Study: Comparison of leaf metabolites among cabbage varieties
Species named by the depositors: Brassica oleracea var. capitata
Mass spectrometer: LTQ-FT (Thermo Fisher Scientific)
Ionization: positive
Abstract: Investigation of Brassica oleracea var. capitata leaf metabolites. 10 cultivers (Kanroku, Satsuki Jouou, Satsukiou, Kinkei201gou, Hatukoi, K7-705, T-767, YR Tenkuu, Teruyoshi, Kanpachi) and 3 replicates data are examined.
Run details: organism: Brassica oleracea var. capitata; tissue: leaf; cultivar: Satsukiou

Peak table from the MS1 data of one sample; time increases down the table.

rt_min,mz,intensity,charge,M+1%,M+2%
4.65,308.997,5.2e3,-,-,-
4.65,1495.828,5.1e3,-,-,-
4.65,829.389,4.0e3,-,-,-
4.65,267.954,4.0e3,-,-,-
4.65,613.276,3.5e3,-,-,-
4.70,311.001,4.1e4,-,-,-
4.70,267.951,2.7e4,-,-,-
4.70,380.032,1.4e4,-,-,-
4.70,307.989,6.0e3,-,-,-
4.70,309.986,4.3e3,-,-,-
4.70,835.411,3.9e3,-,-,-
4.75,265.954,1.6e4,-,-,-
4.75,844.459,4.3e3,-,-,-
4.84,309.004,4.2e4,-,-,-
4.84,311.001,3.0e4,-,-,-
5.03,1080.222,6.4e3,-,-,-
5.05,311.988,4.2e4,-,-,-
5.05,311.992,4.1e4,-,-,-
5.05,1115.056,3.9e4,1,35,-
5.05,1362.265,3.8e4,-,-,-
5.05,1495.836,3.5e4,-,-,-
5.05,834.408,3.5e4,2,62,-
5.05,641.271,3.4e4,1,34,-
5.05,269.948,2.5e4,-,-,-
5.05,1115.557,2.5e4,-,-,-
5.05,1102.619,2.1e4,-,-,-
5.05,818.368,2.0e4,2,59,-
5.05,818.396,1.8e4,2,133,-
5.05,265.949,1.8e4,-,-,-
5.05,313.992,1.7e4,-,-,-
5.05,267.946,1.6e4,-,-,-
5.05,1118.649,1.5e4,-,-,-
5.05,1234.549,1.5e4,-,-,-
5.05,810.805,1.4e4,-,-,-
5.05,829.894,1.4e4,-,-,-
5.05,843.455,1.2e4,-,-,-
5.05,1220.562,1.0e4,-,-,-
5.05,1265.541,9.4e3,-,-,-
5.05,625.254,8.9e3,-,-,-
5.05,1123.827,8.7e3,-,-,-
5.05,1102.560,7.8e3,-,-,-
5.05,382.029,7.6e3,-,-,-
5.08,657.266,1.4e4,1,25,-
5.08,1124.723,1.3e4,-,-,-
5.08,1369.259,3.9e3,-,-,-
5.08,821.892,3.7e3,-,-,-
5.10,609.230,2.0e4,1,38,-
5.10,307.989,1.6e4,-,-,-
5.10,579.271,1.1e4,-,-,-
5.10,608.275,8.6e3,-,-,-
5.10,1125.613,6.4e3,-,-,-
5.10,1101.558,6.2e3,-,-,-
5.10,308.977,5.6e3,-,-,-
5.10,810.980,5.5e3,-,-,-
5.10,307.986,4.4e3,-,-,-
5.10,1123.055,3.7e3,-,-,-
5.13,235.183,2.4e4,-,-,-
5.13,309.986,1.4e4,-,-,-
5.13,829.392,9.2e3,-,-,-
5.13,376.043,8.3e3,-,-,-
5.13,308.009,6.8e3,-,-,-
5.13,811.942,6.0e3,-,-,-
5.16,810.339,4.0e4,2,89,-
5.16,810.956,3.3e4,-,-,-
5.16,1114.553,3.2e4,-,-,-
5.16,1219.563,2.9e4,-,-,-
5.16,1101.633,2.7e4,1,43,21
5.16,377.041,2.4e4,1,13,-
5.16,811.902,1.8e4,-,-,-
5.16,626.280,1.7e4,-,-,-
5.16,1080.555,1.5e4,3,150,-
5.16,1101.771,1.5e4,-,-,-
5.16,608.266,1.4e4,-,-,-
5.16,811.458,1.1e4,-,-,-
5.16,310.006,9.4e3,-,-,-
5.16,611.300,9.0e3,-,-,-
5.16,812.403,7.7e3,-,-,-
5.16,818.454,5.8e3,-,-,-
5.16,810.996,5.6e3,-,-,-
5.29,609.269,3.2e4,-,-,-
5.29,267.951,1.6e4,-,-,-
5.29,312.998,8.2e3,-,-,-
5.29,1101.615,6.4e3,-,-,-
5.32,269.948,5.3e3,-,-,-
5.45,236.184,2.1e4,-,-,-
5.74,236.184,2.9e4,-,-,-
5.74,309.004,2.8e4,-,-,-
5.74,1125.544,4.3e3,-,-,-
5.79,376.040,4.2e4,-,-,-
5.90,810.341,1.9e4,-,-,-
5.90,269.948,9.0e3,-,-,-
5.90,1115.026,5.6e3,-,-,-
5.90,307.986,4.0e3,-,-,-
5.93,267.951,3.8e4,-,-,-
5.93,540.612,3.5e4,-,-,-
5.93,541.281,1.3e4,-,-,-
5.93,609.229,1.3e4,-,-,-
5.93,1101.773,7.9e3,1,85,-
5.93,1361.214,6.9e3,2,163,-
5.93,1141.660,6.0e3,-,-,-
